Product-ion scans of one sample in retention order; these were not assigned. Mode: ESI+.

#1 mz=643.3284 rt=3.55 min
116.070 | 10%
127.051 | 12%
157.061 | 11%
169.095 | 10%
171.112 | 11%
201.119 | 13%
217.078 | 13%
217.120 | 10%
229.153 | 100%
230.152 | 12%
233.147 | 10%
245.078 | 11%
286.138 | 41%
302.099 | 14%
313.116 | 11%
358.204 | 9%
387.185 | 15%
414.229 | 14%
415.177 | 25%
502.671 | 10%
534.670 | 9%
590.136 | 10%

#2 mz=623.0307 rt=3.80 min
112.054 | 25%
157.100 | 20%
195.116 | 21%
215.151 | 30%
269.155 | 22%
321.138 | 22%
321.255 | 25%
323.168 | 20%
345.146 | 30%
367.421 | 27%
393.974 | 22%
400.137 | 22%
420.483 | 20%
431.255 | 28%
454.874 | 30%
468.828 | 23%
477.992 | 70%
509.271 | 20%
519.999 | 23%
540.005 | 96%
603.535 | 21%
623.029 | 100%

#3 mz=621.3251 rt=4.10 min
150.069 | 42%
169.103 | 34%
199.177 | 31%
219.140 | 34%
229.152 | 33%
243.132 | 52%
308.197 | 31%
317.702 | 34%
320.120 | 55%
346.188 | 32%
354.209 | 39%
375.208 | 35%
399.226 | 34%
405.204 | 50%
412.188 | 35%
415.188 | 32%
424.704 | 33%
433.208 | 39%
435.219 | 31%
501.237 | 32%
519.614 | 31%
621.319 | 100%

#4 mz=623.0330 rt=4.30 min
110.074 | 42%
129.102 | 39%
157.132 | 44%
167.042 | 44%
173.128 | 52%
185.095 | 44%
186.964 | 46%
201.120 | 60%
245.126 | 74%
247.144 | 47%
282.281 | 46%
289.001 | 39%
307.133 | 39%
333.183 | 40%
403.026 | 42%
477.992 | 52%
522.196 | 51%
540.004 | 76%
541.008 | 40%
559.282 | 40%
602.027 | 70%
623.034 | 100%

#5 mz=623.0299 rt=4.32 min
112.115 | 42%
120.079 | 96%
126.055 | 41%
143.121 | 47%
176.107 | 42%
183.159 | 53%
216.085 | 42%
226.155 | 44%
243.138 | 58%
259.111 | 42%
299.221 | 43%
315.175 | 46%
411.139 | 44%
467.162 | 42%
479.936 | 48%
495.990 | 41%
506.800 | 42%
522.291 | 50%
540.007 | 89%
540.751 | 42%
558.012 | 50%
623.032 | 100%

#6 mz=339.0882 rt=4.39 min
108.044 | 8%
110.068 | 8%
117.002 | 16%
122.061 | 10%
124.023 | 10%
145.030 | 31%
155.073 | 9%
161.134 | 8%
165.018 | 9%
177.024 | 8%
189.022 | 71%
190.026 | 10%
191.050 | 8%
195.113 | 10%
207.032 | 100%
208.038 | 20%
225.041 | 28%
236.174 | 8%
257.137 | 8%
270.104 | 10%
291.113 | 9%
292.237 | 9%

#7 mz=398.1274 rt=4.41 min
109.063 | 15%
127.102 | 16%
145.032 | 22%
149.021 | 16%
152.146 | 15%
161.081 | 14%
172.039 | 14%
184.078 | 14%
189.021 | 100%
190.026 | 17%
196.083 | 16%
207.031 | 88%
208.036 | 19%
208.089 | 15%
223.014 | 16%
225.044 | 58%
226.049 | 17%
227.071 | 15%
241.072 | 14%
248.050 | 17%
254.257 | 15%
323.114 | 14%

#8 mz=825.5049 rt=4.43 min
152.068 | 12%
184.076 | 9%
215.135 | 14%
284.118 | 17%
284.188 | 10%
332.182 | 11%
340.263 | 11%
357.193 | 10%
397.209 | 11%
431.970 | 10%
468.260 | 18%
474.045 | 10%
486.079 | 10%
486.254 | 100%
487.256 | 13%
488.257 | 28%
599.340 | 25%
611.222 | 11%
623.387 | 13%
708.453 | 13%
738.457 | 14%
804.298 | 11%

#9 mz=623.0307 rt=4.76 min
127.037 | 21%
162.079 | 26%
176.118 | 21%
182.080 | 19%
201.126 | 24%
216.053 | 23%
227.104 | 20%
255.038 | 20%
271.230 | 20%
304.145 | 23%
318.699 | 28%
318.983 | 20%
341.225 | 20%
360.862 | 21%
417.131 | 22%
430.934 | 31%
438.186 | 21%
505.090 | 22%
540.007 | 37%
540.109 | 23%
558.024 | 31%
623.036 | 100%

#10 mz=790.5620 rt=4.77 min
118.086 | 11%
138.059 | 11%
169.044 | 10%
184.072 | 100%
184.105 | 10%
186.085 | 10%
187.111 | 11%
189.039 | 10%
226.102 | 10%
240.129 | 12%
269.142 | 10%
285.991 | 13%
328.202 | 13%
340.674 | 12%
351.215 | 10%
448.979 | 10%
555.092 | 12%
582.743 | 13%
605.556 | 29%
605.976 | 12%
606.543 | 17%
622.728 | 11%

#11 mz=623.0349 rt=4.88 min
111.073 | 69%
120.084 | 62%
137.079 | 67%
162.046 | 55%
164.916 | 62%
185.131 | 62%
187.145 | 75%
211.082 | 53%
257.175 | 77%
309.220 | 93%
311.237 | 60%
315.033 | 61%
376.149 | 53%
394.989 | 53%
428.260 | 55%
432.776 | 53%
463.120 | 63%
471.322 | 56%
540.007 | 100%
541.017 | 85%
603.018 | 54%
607.983 | 61%

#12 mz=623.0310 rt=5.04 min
102.065 | 80%
113.062 | 46%
124.079 | 49%
129.103 | 46%
134.086 | 41%
165.128 | 49%
269.112 | 38%
272.229 | 36%
332.943 | 40%
352.949 | 43%
378.918 | 36%
382.210 | 42%
435.838 | 37%
484.993 | 41%
488.374 | 48%
523.600 | 39%
524.820 | 39%
539.992 | 67%
541.031 | 42%
541.139 | 36%
562.913 | 46%
623.037 | 100%

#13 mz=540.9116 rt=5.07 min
146.097 | 9%
152.996 | 11%
189.090 | 9%
200.955 | 16%
210.070 | 12%
224.083 | 9%
350.109 | 9%
352.947 | 100%
353.950 | 39%
354.944 | 68%
355.950 | 16%
378.034 | 10%
379.029 | 40%
380.037 | 18%
381.031 | 88%
382.041 | 13%
386.470 | 9%
444.927 | 10%
457.952 | 9%
465.325 | 9%
538.919 | 10%
540.911 | 24%

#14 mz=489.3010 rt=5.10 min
119.090 | 12%
120.079 | 15%
159.127 | 16%
161.063 | 12%
173.081 | 11%
189.038 | 11%
201.165 | 12%
211.131 | 16%
229.089 | 14%
240.132 | 10%
309.240 | 11%
314.243 | 13%
358.958 | 14%
389.234 | 12%
405.044 | 11%
413.268 | 26%
414.272 | 21%
416.839 | 10%
430.785 | 10%
453.269 | 11%
471.294 | 14%
489.301 | 100%

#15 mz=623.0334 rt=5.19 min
187.146 | 29%
209.120 | 38%
221.149 | 35%
243.120 | 30%
244.265 | 30%
265.136 | 36%
282.285 | 35%
310.194 | 47%
311.199 | 31%
324.241 | 39%
339.288 | 65%
366.138 | 35%
402.045 | 36%
430.831 | 37%
437.188 | 29%
455.990 | 32%
508.213 | 31%
546.410 | 35%
548.275 | 30%
558.007 | 52%
621.245 | 35%
623.039 | 100%

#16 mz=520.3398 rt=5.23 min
99.047 | 15%
104.109 | 16%
105.114 | 10%
133.085 | 10%
136.064 | 11%
136.919 | 11%
140.072 | 12%
177.114 | 10%
184.072 | 100%
199.174 | 10%
202.088 | 11%
218.077 | 10%
279.144 | 10%
321.206 | 12%
329.976 | 11%
335.924 | 12%
338.275 | 11%
354.430 | 16%
386.466 | 12%
423.125 | 11%
426.324 | 11%
502.320 | 23%

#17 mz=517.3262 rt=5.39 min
97.069 | 12%
103.124 | 15%
104.105 | 25%
106.985 | 13%
124.998 | 12%
165.084 | 16%
184.073 | 100%
220.898 | 16%
223.113 | 13%
231.977 | 17%
240.101 | 15%
263.066 | 13%
277.217 | 13%
285.043 | 18%
316.198 | 13%
316.937 | 13%
322.222 | 13%
322.704 | 13%
339.105 | 13%
361.863 | 12%
396.860 | 12%
423.280 | 16%

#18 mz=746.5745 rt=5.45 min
121.103 | 10%
184.071 | 100%
185.079 | 11%
204.086 | 9%
213.150 | 9%
229.149 | 8%
232.126 | 8%
238.969 | 9%
243.129 | 8%
265.251 | 12%
267.130 | 9%
267.270 | 8%
341.304 | 9%
422.279 | 8%
503.242 | 9%
581.065 | 9%
605.552 | 100%
606.550 | 34%
607.596 | 11%
608.591 | 8%
643.343 | 9%
742.965 | 9%

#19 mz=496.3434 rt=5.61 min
68.911 | 8%
125.001 | 9%
127.042 | 11%
161.021 | 10%
182.031 | 10%
183.151 | 8%
184.072 | 100%
185.080 | 12%
223.961 | 8%
240.098 | 18%
316.286 | 12%
334.293 | 24%
335.299 | 9%
340.990 | 8%
358.239 | 10%
373.974 | 10%
380.026 | 9%
400.245 | 10%
424.902 | 10%
435.232 | 9%
442.294 | 9%
463.244 | 9%

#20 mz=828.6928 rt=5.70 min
129.052 | 10%
184.071 | 100%
184.108 | 11%
185.072 | 11%
186.074 | 9%
235.237 | 8%
264.266 | 25%
265.274 | 17%
281.140 | 12%
341.305 | 11%
366.140 | 9%
366.372 | 9%
373.197 | 10%
390.321 | 12%
397.256 | 10%
478.844 | 9%
630.621 | 30%
647.626 | 10%
648.631 | 9%
662.288 | 9%
810.695 | 11%
813.692 | 9%

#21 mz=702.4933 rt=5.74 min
109.105 | 5%
113.058 | 4%
184.072 | 25%
184.102 | 6%
221.152 | 4%
268.270 | 5%
286.271 | 6%
288.288 | 100%
288.324 | 5%
289.291 | 29%
292.322 | 4%
302.269 | 5%
303.223 | 10%
325.334 | 5%
335.218 | 4%
338.110 | 4%
339.290 | 7%
422.389 | 4%
423.260 | 4%
440.081 | 4%
563.536 | 6%
603.082 | 4%

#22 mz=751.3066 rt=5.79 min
136.077 | 9%
146.095 | 12%
153.062 | 12%
184.070 | 21%
215.133 | 10%
226.123 | 11%
227.176 | 11%
250.971 | 10%
298.129 | 9%
309.294 | 12%
337.104 | 28%
338.193 | 11%
339.241 | 10%
437.192 | 100%
438.196 | 23%
441.312 | 9%
479.949 | 9%
485.247 | 9%
500.143 | 11%
571.824 | 9%
708.506 | 10%
747.409 | 9%

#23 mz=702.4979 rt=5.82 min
121.101 | 6%
126.068 | 5%
136.079 | 5%
184.072 | 21%
202.125 | 6%
265.174 | 5%
268.265 | 5%
286.271 | 7%
287.276 | 5%
288.288 | 100%
288.341 | 7%
289.290 | 19%
314.081 | 5%
346.995 | 5%
365.324 | 5%
367.951 | 5%
377.267 | 5%
401.296 | 5%
465.458 | 6%
541.019 | 6%
563.534 | 5%
626.393 | 5%

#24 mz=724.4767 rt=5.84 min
121.062 | 6%
133.080 | 5%
180.952 | 6%
184.072 | 25%
281.142 | 5%
293.115 | 5%
305.297 | 5%
308.225 | 5%
310.291 | 6%
327.154 | 5%
330.283 | 5%
337.268 | 16%
405.236 | 8%
409.175 | 5%
422.377 | 8%
437.194 | 100%
438.196 | 47%
438.304 | 5%
439.201 | 9%
440.215 | 7%
446.258 | 5%
537.506 | 6%

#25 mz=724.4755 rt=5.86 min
133.085 | 7%
135.085 | 7%
135.117 | 6%
152.053 | 6%
157.132 | 6%
184.073 | 16%
186.072 | 6%
221.146 | 7%
240.132 | 6%
244.262 | 6%
291.246 | 6%
310.274 | 13%
327.334 | 8%
337.107 | 6%
343.137 | 6%
386.345 | 6%
407.183 | 6%
415.213 | 10%
437.194 | 100%
438.199 | 40%
439.193 | 6%
628.430 | 6%

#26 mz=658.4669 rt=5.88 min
86.103 | 11%
214.050 | 8%
228.064 | 8%
244.261 | 100%
245.268 | 24%
268.308 | 10%
287.084 | 7%
293.094 | 7%
310.308 | 7%
337.099 | 11%
339.259 | 7%
343.170 | 8%
365.129 | 11%
369.176 | 7%
370.881 | 7%
371.188 | 8%
437.188 | 7%
461.128 | 7%
502.047 | 7%
531.380 | 8%
544.347 | 9%
563.526 | 7%

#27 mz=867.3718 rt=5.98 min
453.167 | 100%
454.170 | 28%
455.168 | 15%
456.164 | 5%

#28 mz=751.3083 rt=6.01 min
184.072 | 9%
337.102 | 12%
337.279 | 3%
338.108 | 3%
437.193 | 100%
437.284 | 5%
438.196 | 32%
439.196 | 6%
453.155 | 3%
536.672 | 3%

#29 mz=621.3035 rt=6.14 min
117.071 | 18%
119.083 | 41%
129.054 | 29%
159.094 | 20%
161.129 | 29%
171.113 | 20%
199.149 | 18%
261.033 | 19%
269.227 | 24%
284.038 | 20%
287.243 | 24%
315.167 | 18%
318.301 | 24%
337.103 | 44%
361.271 | 100%
362.275 | 25%
371.260 | 21%
445.054 | 23%
449.152 | 21%
459.086 | 18%
540.006 | 20%
562.993 | 23%

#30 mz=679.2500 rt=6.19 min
123.118 | 3%
126.052 | 3%
163.823 | 4%
184.071 | 3%
247.228 | 4%
330.048 | 3%
337.104 | 60%
338.105 | 10%
339.105 | 3%
339.962 | 3%
365.134 | 100%
365.180 | 4%
366.137 | 20%
366.238 | 3%
367.141 | 4%
367.189 | 5%
369.157 | 4%
438.213 | 4%
441.337 | 3%
461.722 | 3%
474.236 | 3%
499.243 | 3%

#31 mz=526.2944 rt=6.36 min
104.109 | 3%
107.087 | 3%
109.104 | 3%
117.069 | 3%
119.084 | 3%
125.000 | 9%
139.112 | 4%
149.129 | 4%
155.009 | 4%
173.021 | 3%
184.073 | 100%
185.076 | 30%
186.078 | 19%
282.276 | 5%
339.287 | 37%
340.291 | 8%
385.274 | 5%
387.287 | 4%

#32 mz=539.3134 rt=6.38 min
104.109 | 36%
105.110 | 12%
146.980 | 28%
155.009 | 20%
184.072 | 38%
240.097 | 16%
242.277 | 11%
264.266 | 11%
272.295 | 22%
282.278 | 11%
310.176 | 12%
337.272 | 19%
339.287 | 16%
359.249 | 15%
362.265 | 11%
371.686 | 12%
372.234 | 13%
478.330 | 12%
480.486 | 15%
483.249 | 100%
485.773 | 14%
510.780 | 12%

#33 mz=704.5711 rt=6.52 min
104.106 | 6%
124.999 | 10%
163.077 | 4%
183.870 | 6%
184.073 | 100%
185.074 | 14%
186.076 | 4%
198.051 | 4%
263.204 | 4%
282.278 | 4%
313.276 | 4%
338.272 | 6%
339.289 | 19%
340.289 | 4%
365.133 | 14%
365.221 | 4%
366.136 | 9%
437.190 | 5%
518.317 | 6%
541.764 | 4%
560.054 | 4%
563.539 | 8%

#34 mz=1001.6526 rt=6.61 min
104.106 | 8%
184.073 | 25%
185.068 | 7%
186.071 | 8%
274.090 | 7%
339.286 | 62%
340.293 | 19%
365.130 | 8%
366.135 | 17%
389.308 | 10%
480.308 | 72%
481.312 | 15%
482.318 | 8%
496.332 | 19%
518.320 | 14%
520.346 | 9%
522.354 | 100%
523.358 | 44%
523.483 | 8%
524.275 | 13%
524.359 | 11%
571.273 | 8%

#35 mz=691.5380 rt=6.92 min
133.105 | 7%
149.131 | 8%
184.071 | 43%
191.182 | 9%
221.093 | 10%
268.226 | 8%
342.331 | 8%
349.271 | 8%
351.199 | 9%
351.256 | 9%
355.355 | 8%
365.135 | 78%
366.136 | 16%
375.251 | 8%
383.802 | 8%
419.182 | 8%
431.256 | 8%
487.274 | 8%
550.518 | 100%
551.516 | 32%
552.533 | 13%
553.534 | 19%

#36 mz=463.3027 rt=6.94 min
97.993 | 9%
98.097 | 8%
110.066 | 8%
125.137 | 10%
156.072 | 9%
173.137 | 9%
204.123 | 12%
220.117 | 9%
243.104 | 9%
275.269 | 9%
292.299 | 69%
293.207 | 15%
293.298 | 19%
294.313 | 77%
310.309 | 17%
312.326 | 17%
337.183 | 10%
350.173 | 11%
357.179 | 9%
441.831 | 9%
461.322 | 12%
463.302 | 100%

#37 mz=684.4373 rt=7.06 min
104.105 | 27%
120.086 | 29%
133.057 | 28%
171.120 | 23%
177.108 | 45%
256.169 | 24%
261.175 | 25%
263.130 | 24%
271.154 | 35%
290.286 | 23%
294.167 | 26%
335.083 | 26%
365.248 | 28%
366.335 | 23%
382.754 | 24%
399.056 | 25%
426.316 | 26%
446.295 | 27%
506.301 | 26%
544.075 | 28%
600.306 | 25%
684.437 | 100%

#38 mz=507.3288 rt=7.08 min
104.108 | 10%
120.972 | 5%
134.091 | 4%
155.009 | 5%
184.070 | 5%
194.999 | 5%
197.084 | 4%
199.118 | 4%
227.203 | 4%
243.113 | 4%
265.093 | 4%
284.297 | 4%
301.142 | 4%
341.301 | 7%
342.305 | 4%
367.320 | 4%
368.322 | 5%
403.289 | 4%
449.741 | 4%
462.266 | 7%
463.269 | 5%
507.328 | 100%

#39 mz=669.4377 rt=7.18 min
92.122 | 11%
96.041 | 12%
98.060 | 11%
126.053 | 26%
138.054 | 31%
144.064 | 13%
168.063 | 40%
168.104 | 10%
177.106 | 12%
186.073 | 26%
204.086 | 100%
219.046 | 14%
263.129 | 10%
264.267 | 15%
270.308 | 14%
298.159 | 10%
366.136 | 79%
375.252 | 13%
500.805 | 13%
502.324 | 11%
612.614 | 13%
630.615 | 21%

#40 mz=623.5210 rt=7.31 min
104.107 | 15%
157.983 | 16%
166.092 | 16%
184.071 | 33%
208.132 | 15%
258.280 | 14%
270.316 | 14%
283.237 | 15%
286.317 | 17%
319.217 | 19%
321.238 | 51%
322.243 | 27%
323.253 | 100%
324.227 | 15%
324.257 | 27%
336.150 | 14%
350.284 | 14%
411.728 | 15%
451.409 | 16%
540.013 | 17%
573.275 | 16%
602.032 | 17%

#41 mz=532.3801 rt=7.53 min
104.107 | 84%
109.100 | 37%
124.998 | 46%
132.103 | 36%
134.026 | 48%
135.115 | 36%
149.016 | 44%
169.080 | 38%
173.094 | 43%
216.114 | 37%
242.215 | 39%
286.308 | 41%
293.182 | 43%
304.241 | 41%
321.173 | 38%
328.007 | 37%
341.312 | 57%
395.354 | 49%
409.335 | 40%
473.293 | 100%
489.290 | 82%
490.294 | 49%

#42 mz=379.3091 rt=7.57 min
105.073 | 7%
106.086 | 7%
131.079 | 6%
136.070 | 6%
145.099 | 6%
149.092 | 6%
155.012 | 8%
182.080 | 16%
183.087 | 6%
184.071 | 6%
192.029 | 6%
198.969 | 7%
212.978 | 6%
245.229 | 6%
266.049 | 7%
267.130 | 7%
269.187 | 6%
311.192 | 7%
319.196 | 7%
331.212 | 6%
337.210 | 7%
379.309 | 100%

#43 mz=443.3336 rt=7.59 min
114.062 | 8%
121.062 | 8%
123.078 | 8%
140.067 | 11%
193.100 | 8%
226.263 | 8%
229.065 | 8%
278.274 | 8%
310.004 | 8%
319.224 | 10%
339.216 | 14%
340.193 | 8%
344.297 | 9%
346.133 | 8%
349.231 | 7%
366.031 | 9%
381.305 | 8%
407.315 | 9%
423.403 | 8%
424.319 | 8%
426.341 | 8%
443.331 | 100%

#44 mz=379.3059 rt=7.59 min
109.101 | 11%
118.071 | 12%
121.100 | 11%
133.087 | 14%
137.093 | 12%
147.118 | 12%
149.101 | 11%
157.100 | 11%
158.068 | 12%
184.068 | 13%
213.155 | 13%
221.087 | 11%
245.101 | 13%
263.229 | 14%
264.017 | 11%
264.263 | 18%
279.094 | 11%
279.280 | 11%
292.227 | 14%
377.171 | 13%
377.329 | 12%
379.309 | 100%

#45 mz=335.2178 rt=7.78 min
109.088 | 14%
110.074 | 15%
124.988 | 11%
135.117 | 15%
157.097 | 13%
162.941 | 13%
165.102 | 15%
179.135 | 11%
183.079 | 12%
184.072 | 11%
195.091 | 17%
199.110 | 12%
210.805 | 17%
222.227 | 14%
224.127 | 100%
225.132 | 41%
256.261 | 12%
273.138 | 15%
275.176 | 15%
295.201 | 16%
319.189 | 12%
335.218 | 11%

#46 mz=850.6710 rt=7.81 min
95.087 | 5%
109.105 | 5%
138.053 | 5%
168.067 | 6%
184.071 | 100%
184.113 | 5%
185.075 | 14%
186.075 | 7%
230.246 | 5%
301.119 | 5%
337.270 | 5%
343.188 | 5%
344.183 | 4%
385.377 | 4%
451.345 | 5%
553.275 | 4%
622.504 | 4%
630.634 | 10%
666.582 | 5%
721.582 | 6%
794.586 | 4%
848.648 | 7%

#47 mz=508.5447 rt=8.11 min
105.032 | 14%
110.106 | 12%
112.088 | 14%
146.983 | 14%
155.048 | 14%
219.038 | 12%
221.188 | 14%
228.194 | 20%
229.239 | 15%
238.143 | 12%
256.272 | 19%
270.327 | 12%
284.256 | 16%
295.311 | 20%
310.274 | 12%
316.188 | 14%
336.278 | 14%
336.362 | 17%
377.306 | 14%
387.256 | 12%
447.275 | 16%
508.550 | 100%

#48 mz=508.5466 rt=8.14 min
100.096 | 15%
129.077 | 16%
157.087 | 17%
166.095 | 16%
166.162 | 17%
179.067 | 46%
184.073 | 17%
197.078 | 39%
200.126 | 22%
228.225 | 23%
248.127 | 17%
253.102 | 15%
264.259 | 16%
270.314 | 18%
281.174 | 15%
294.311 | 16%
310.340 | 15%
325.274 | 15%
359.270 | 15%
361.221 | 15%
395.175 | 19%
508.546 | 100%

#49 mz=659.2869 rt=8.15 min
138.056 | 6%
219.177 | 11%
267.122 | 83%
268.126 | 12%
269.125 | 6%
282.282 | 5%
323.184 | 100%
324.186 | 24%
337.206 | 8%
379.250 | 6%
380.247 | 6%
415.174 | 23%
416.178 | 21%
433.186 | 15%
434.186 | 10%
471.239 | 22%
472.244 | 7%
502.492 | 7%
520.511 | 7%
527.300 | 16%
528.306 | 7%
659.287 | 46%

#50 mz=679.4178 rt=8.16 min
131.093 | 4%
184.071 | 6%
203.184 | 3%
242.157 | 4%
264.266 | 9%
267.127 | 4%
285.238 | 5%
286.306 | 4%
295.202 | 4%
321.242 | 5%
325.205 | 5%
331.284 | 4%
364.261 | 3%
365.309 | 4%
379.283 | 6%
447.317 | 4%
529.302 | 4%
537.485 | 6%
582.243 | 3%
637.298 | 6%
677.414 | 4%
679.417 | 100%

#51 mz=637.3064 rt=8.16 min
116.081 | 7%
119.088 | 10%
147.115 | 13%
169.085 | 7%
184.076 | 9%
228.244 | 7%
267.999 | 8%
283.074 | 8%
286.307 | 10%
337.202 | 18%
369.191 | 9%
372.311 | 8%
393.086 | 34%
394.085 | 9%
469.119 | 8%
469.227 | 9%
525.183 | 35%
581.241 | 100%
581.443 | 11%
582.243 | 42%
635.412 | 9%
637.309 | 27%

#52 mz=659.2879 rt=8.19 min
119.088 | 15%
130.096 | 13%
184.073 | 11%
264.268 | 22%
265.267 | 15%
267.123 | 39%
268.132 | 13%
285.131 | 14%
315.668 | 11%
323.184 | 65%
340.300 | 11%
379.240 | 12%
379.266 | 12%
415.170 | 27%
464.344 | 14%
471.237 | 11%
472.249 | 12%
520.498 | 20%
521.512 | 12%
527.300 | 26%
528.310 | 11%
659.288 | 100%

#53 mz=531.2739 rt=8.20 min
97.104 | 6%
107.087 | 7%
119.085 | 100%
120.088 | 14%
132.108 | 6%
133.062 | 19%
135.081 | 9%
147.082 | 8%
149.136 | 7%
170.853 | 7%
173.097 | 8%
181.048 | 6%
181.110 | 6%
184.074 | 7%
205.087 | 7%
209.086 | 8%
211.054 | 10%
236.067 | 7%
251.164 | 8%
259.111 | 6%
263.126 | 10%
479.336 | 7%

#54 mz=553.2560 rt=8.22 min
99.081 | 15%
119.087 | 25%
184.077 | 14%
225.048 | 11%
240.156 | 11%
258.283 | 10%
268.096 | 11%
270.255 | 11%
270.281 | 18%
283.142 | 11%
286.309 | 15%
296.189 | 11%
299.355 | 11%
322.172 | 16%
331.210 | 10%
337.203 | 17%
349.228 | 11%
419.188 | 29%
491.287 | 11%
493.345 | 11%
551.427 | 14%
553.257 | 100%

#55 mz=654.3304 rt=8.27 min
138.057 | 7%
161.071 | 5%
161.986 | 5%
168.063 | 8%
177.117 | 5%
184.071 | 5%
189.175 | 7%
218.068 | 5%
264.267 | 7%
268.304 | 6%
297.113 | 5%
339.193 | 6%
341.210 | 5%
372.289 | 7%
373.170 | 5%
393.084 | 5%
525.179 | 8%
581.244 | 100%
582.245 | 17%
637.304 | 60%
638.304 | 29%
639.319 | 6%

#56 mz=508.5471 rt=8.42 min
118.088 | 7%
147.113 | 6%
154.119 | 7%
156.177 | 7%
167.044 | 6%
187.152 | 6%
214.180 | 9%
220.139 | 6%
226.255 | 6%
228.194 | 18%
229.204 | 8%
248.133 | 7%
254.283 | 9%
282.280 | 6%
326.356 | 6%
462.428 | 6%
463.433 | 11%
465.462 | 7%
479.458 | 31%
480.461 | 12%
491.450 | 7%
508.546 | 100%

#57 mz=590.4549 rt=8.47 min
66.095 | 11%
98.984 | 12%
104.108 | 100%
112.119 | 10%
168.056 | 12%
174.111 | 16%
184.070 | 59%
226.183 | 13%
264.269 | 12%
280.150 | 11%
286.305 | 12%
289.248 | 12%
295.126 | 14%
350.188 | 11%
370.178 | 11%
384.270 | 11%
434.325 | 10%
445.373 | 11%
528.352 | 13%
531.322 | 10%
588.362 | 16%
590.450 | 77%

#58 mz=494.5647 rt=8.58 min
120.079 | 13%
121.064 | 15%
141.069 | 15%
184.073 | 13%
209.183 | 25%
221.105 | 15%
254.242 | 29%
268.295 | 19%
269.184 | 16%
270.301 | 15%
321.241 | 13%
392.402 | 14%
432.348 | 16%
463.492 | 19%
465.364 | 13%
474.496 | 23%
476.437 | 17%
476.466 | 22%
478.546 | 18%
479.327 | 15%
492.400 | 26%
494.564 | 100%

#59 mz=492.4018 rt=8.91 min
125.082 | 8%
133.084 | 10%
135.115 | 8%
184.077 | 11%
191.102 | 8%
227.077 | 9%
228.196 | 9%
240.172 | 10%
251.119 | 8%
254.243 | 17%
261.256 | 8%
284.862 | 12%
431.318 | 9%
433.351 | 10%
447.355 | 8%
450.346 | 12%
451.345 | 8%
463.494 | 14%
475.392 | 9%
477.462 | 8%
489.315 | 10%
492.400 | 100%

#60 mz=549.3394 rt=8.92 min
117.073 | 15%
125.135 | 18%
161.058 | 19%
171.063 | 20%
179.070 | 26%
198.051 | 24%
207.063 | 39%
225.074 | 86%
227.092 | 15%
237.098 | 13%
248.089 | 13%
264.266 | 17%
376.391 | 47%
377.195 | 29%
411.381 | 38%
433.258 | 16%
437.204 | 16%
439.234 | 24%
489.318 | 46%
489.357 | 16%
491.360 | 18%
549.343 | 100%

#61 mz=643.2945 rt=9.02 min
133.083 | 15%
138.052 | 13%
184.070 | 15%
196.098 | 12%
211.135 | 12%
223.090 | 14%
249.255 | 12%
272.295 | 14%
278.106 | 12%
280.154 | 25%
282.162 | 13%
286.308 | 15%
289.184 | 16%
297.282 | 14%
298.163 | 21%
343.369 | 12%
390.263 | 12%
410.294 | 12%
411.318 | 11%
438.349 | 12%
641.449 | 20%
643.294 | 100%

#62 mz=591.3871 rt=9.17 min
123.115 | 10%
133.103 | 8%
135.062 | 6%
138.021 | 7%
149.126 | 10%
181.022 | 6%
233.135 | 6%
245.123 | 6%
255.089 | 8%
264.265 | 6%
301.250 | 6%
479.260 | 24%
480.263 | 7%
483.183 | 6%
531.363 | 23%
532.367 | 9%
533.411 | 14%
533.452 | 7%
550.191 | 6%
589.362 | 6%
589.416 | 7%
591.388 | 100%

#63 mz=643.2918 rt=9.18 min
177.105 | 5%
195.116 | 5%
216.137 | 6%
219.067 | 6%
223.054 | 5%
251.097 | 5%
272.295 | 7%
278.135 | 7%
280.153 | 14%
281.136 | 10%
298.167 | 6%
299.166 | 5%
311.195 | 6%
340.285 | 5%
424.426 | 6%
477.313 | 17%
478.312 | 5%
511.171 | 5%
567.289 | 5%
587.425 | 5%
641.487 | 6%
643.292 | 100%

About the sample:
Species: Homo sapiens
MS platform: maXis
Material: cystic fibrosis sputum
Clinical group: cystic fibrosis
Treatment: culture in medium at set pH
Dose: pH 6
Dataset: WinCF pH Experiment Dec 2015
